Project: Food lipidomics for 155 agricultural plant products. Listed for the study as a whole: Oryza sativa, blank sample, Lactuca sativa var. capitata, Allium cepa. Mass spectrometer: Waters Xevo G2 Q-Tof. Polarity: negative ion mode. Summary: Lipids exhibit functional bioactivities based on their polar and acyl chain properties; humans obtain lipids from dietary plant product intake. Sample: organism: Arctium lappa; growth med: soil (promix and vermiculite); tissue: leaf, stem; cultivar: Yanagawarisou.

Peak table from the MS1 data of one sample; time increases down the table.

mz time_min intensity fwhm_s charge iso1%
178.842 0.14 1.1e3 10 - -
176.841 0.20 8.2e2 4 - -
210.950 0.21 1.1e3 3 - -
146.965 0.23 1.4e3 1 - -
162.938 0.23 8.7e2 1 - -
341.109 0.25 1.8e3 4 - -
325.094 0.25 1.6e3 1 - -
431.193 0.26 1.6e3 5 - -
145.013 0.26 1.4e3 3 - -
203.034 0.26 9.7e2 5 - -
173.009 0.28 2.9e4 4 1 8
142.998 0.28 1.4e4 4 1 7
112.987 0.28 6.8e3 4 - -
347.026 0.28 4.5e3 4 - -
129.019 0.28 2.6e3 4 - -
219.050 0.28 2.0e3 7 - -
111.009 0.28 1.0e3 6 - -
115.002 0.28 1.0e3 5 - -
391.154 0.28 8.8e2 4 - -
175.022 0.31 1.7e3 5 - -
448.182 0.31 8.7e2 4 - -
393.155 0.32 3.1e4 8 1 21
347.149 0.32 2.6e3 8 1 31
101.024 0.32 1.6e3 5 - -
319.155 0.32 1.3e3 8 - -
221.045 0.35 1.1e4 4 - -
177.055 0.35 6.8e3 5 1 11
117.018 0.35 2.3e3 4 - -
191.054 0.35 2.2e3 4 - -
133.064 0.35 1.3e3 5 - -
263.130 0.35 8.2e2 6 - -
515.122 0.35 7.9e2 6 - -
521.164 0.35 7.7e2 5 - -
327.218 0.36 4.0e3 5 - -
383.128 0.36 2.6e3 5 - -
101.022 0.36 1.4e3 6 - -
353.091 0.36 1.3e3 6 - -
287.152 0.36 1.0e3 5 - -
178.842 0.38 1.6e3 6 - -
227.126 0.38 9.5e2 7 - -
176.845 0.38 9.2e2 6 - -
180.839 0.38 7.2e2 7 - -
132.868 0.40 8.8e2 4 - -
180.923 0.41 1.1e3 3 - -
329.231 0.41 1.1e3 5 - -
182.920 0.41 9.4e2 2 - -
134.865 0.42 1.1e3 3 - -
213.149 0.42 2.0e3 4 - -
180.838 0.45 7.6e2 9 - -
213.148 0.45 1.6e3 5 - -
353.092 0.46 8.3e2 4 - -
210.948 0.55 7.0e2 8 - -
353.090 0.58 7.7e2 4 - -
176.842 0.62 1.0e3 10 - -
293.173 0.68 7.4e2 9 - -
309.207 0.74 1.1e3 7 - -
219.847 0.80 7.4e2 2 - -
309.209 0.82 1.1e3 4 - -
291.195 0.88 1.7e3 8 - -
160.841 0.88 7.8e2 4 - -
291.198 0.94 1.6e3 3 - -
180.839 1.05 9.4e2 9 - -
176.843 1.16 9.0e2 11 - -
178.840 1.21 1.1e3 5 - -
178.843 1.22 9.4e2 3 - -
721.362 1.25 1.6e3 6 1 53
675.355 1.25 9.0e2 2 - -
178.844 1.26 1.0e3 2 - -
311.164 1.27 8.8e2 3 - -
311.169 1.30 9.4e2 5 - -
219.846 1.46 7.7e2 2 - -
561.320 1.48 1.5e3 5 - -
176.843 1.49 9.8e2 22 - -
513.306 1.50 4.4e3 6 1 31
559.311 1.50 1.6e4 5 1 28
549.281 1.50 3.9e3 6 1 31
277.217 1.50 1.4e3 4 - -
576.303 1.51 2.0e3 5 - -
325.182 1.52 8.6e2 5 - -
109.040 1.72 8.0e2 3 - -
176.845 1.75 7.7e2 2 - -
485.281 1.81 1.6e4 4 1 36
561.327 1.81 1.4e3 3 - -
178.842 1.81 1.5e3 41 - -
769.433 1.83 7.5e2 5 - -
180.840 1.87 1.1e3 6 - -
109.040 1.90 8.0e2 2 - -
452.272 1.90 8.9e2 2 - -
452.278 1.92 9.5e2 3 1 31
180.839 1.95 7.9e2 10 - -
178.841 1.98 1.5e3 13 - -
713.410 2.04 7.3e2 3 - -
915.489 2.07 1.4e3 4 1 56
655.203 2.07 8.8e2 3 1 55
176.842 2.13 8.4e2 2 - -
927.484 2.13 7.1e2 1 - -
805.502 2.14 1.2e3 4 1 45
851.510 2.14 1.0e3 4 1 31
841.478 2.14 9.9e2 3 - -
821.502 2.14 7.7e2 3 - -
493.291 2.15 4.3e3 4 1 25
869.493 2.16 8.3e2 3 - -
610.370 2.17 7.6e3 5 1 34
550.348 2.17 7.9e2 3 - -
176.842 2.26 1.4e3 4 - -
271.225 2.26 6.9e2 3 - -
660.422 2.27 1.7e3 3 1 33
180.839 2.32 7.9e2 6 - -
743.412 2.32 2.4e3 3 1 39
753.441 2.33 6.3e3 4 1 50
770.438 2.34 2.9e3 4 1 45
745.405 2.35 7.4e2 4 - -
178.842 2.37 2.0e3 26 - -
277.217 2.38 6.9e3 4 1 23
176.841 2.38 9.4e2 4 - -
658.405 2.39 1.1e3 4 - -
765.444 2.40 1.8e3 4 1 49
782.442 2.40 1.2e3 3 1 51
799.482 2.42 1.1e3 1 1 38
645.416 2.43 3.9e3 3 1 44
635.389 2.43 8.6e2 2 - -
782.457 2.43 7.6e2 1 - -
197.807 2.43 8.4e2 3 - -
853.470 2.44 1.3e3 2 - -
195.809 2.44 7.9e2 3 - -
636.422 2.47 2.3e3 4 1 44
176.843 2.49 1.1e3 6 - -
180.839 2.49 1.1e3 5 - -
746.459 2.51 2.0e3 3 - -
851.514 2.52 7.4e2 3 - -
652.420 2.53 1.4e3 2 1 39
426.277 2.53 7.1e2 3 - -
425.269 2.54 1.4e3 4 - -
755.454 2.56 7.3e2 4 1 42
634.408 2.56 1.9e3 4 - -
851.522 2.57 9.9e2 3 - -
851.514 2.60 1.7e3 6 - -
841.492 2.61 8.5e2 5 - -
176.841 2.61 7.8e2 1 - -
868.507 2.61 7.2e2 5 - -
176.845 2.62 7.9e2 3 - -
867.507 2.62 7.4e2 4 - -
784.473 2.63 3.0e3 4 1 45
852.515 2.63 1.1e3 4 - -
197.807 2.63 7.7e2 6 - -
853.490 2.64 9.4e2 3 - -
428.282 2.65 7.6e2 2 - -
427.285 2.66 2.5e3 3 - -
109.040 2.66 7.4e2 5 - -
279.231 2.67 6.1e3 3 - -
280.238 2.67 1.2e3 3 - -
841.478 2.68 8.4e2 3 1 61
645.417 2.69 8.3e2 5 - -
967.562 2.71 2.3e3 4 - -
1013.567 2.71 1.2e3 4 - -
949.551 2.71 7.7e2 5 - -
951.568 2.72 2.1e3 3 1 51
968.560 2.72 1.4e3 3 1 36
1003.536 2.72 7.6e2 3 - -
997.572 2.73 3.4e3 4 1 56
987.545 2.73 1.1e3 4 1 81
1049.524 2.73 8.4e2 3 1 55
849.506 2.73 7.2e2 4 - -
421.332 2.74 3.1e3 3 1 29
798.485 2.78 7.8e2 3 1 50
798.496 2.78 1.2e3 3 - -
831.490 2.79 2.1e3 3 1 48
760.477 2.79 4.0e3 4 1 46
761.474 2.79 1.8e3 2 1 24
829.480 2.79 7.4e2 3 - -
757.464 2.80 1.3e3 4 1 57
459.310 2.82 2.2e3 3 1 29
197.808 2.83 7.4e2 8 - -
176.843 2.88 1.1e3 42 - -
997.579 2.88 7.9e2 3 - -
255.233 2.88 3.2e3 3 1 16
178.842 2.89 1.7e3 54 - -
856.527 2.89 1.0e3 5 - -
429.301 2.91 6.2e3 3 - -
180.838 2.91 8.8e2 6 - -
429.298 2.91 6.9e3 3 - -
671.464 2.92 8.1e2 11 - -
759.482 2.92 7.3e2 3 - -
806.509 2.93 9.2e2 5 - -
775.483 2.93 7.6e2 3 - -
774.494 2.94 1.9e3 4 1 19
841.487 2.94 1.4e3 4 1 62
851.517 2.95 3.9e3 4 - -
805.516 2.95 2.7e3 2 - -
805.507 2.95 2.3e3 6 - -
868.508 2.95 1.0e3 4 - -
835.520 2.96 1.2e4 4 1 61
789.514 2.96 4.0e3 5 1 52
852.510 2.96 3.4e3 5 1 46
788.511 2.96 1.7e3 4 - -
787.501 2.96 1.6e3 6 - -
887.482 2.96 1.4e3 4 1 51
513.310 2.96 1.2e3 2 - -
843.482 2.96 8.2e2 5 1 49
825.490 2.97 3.8e3 5 1 56
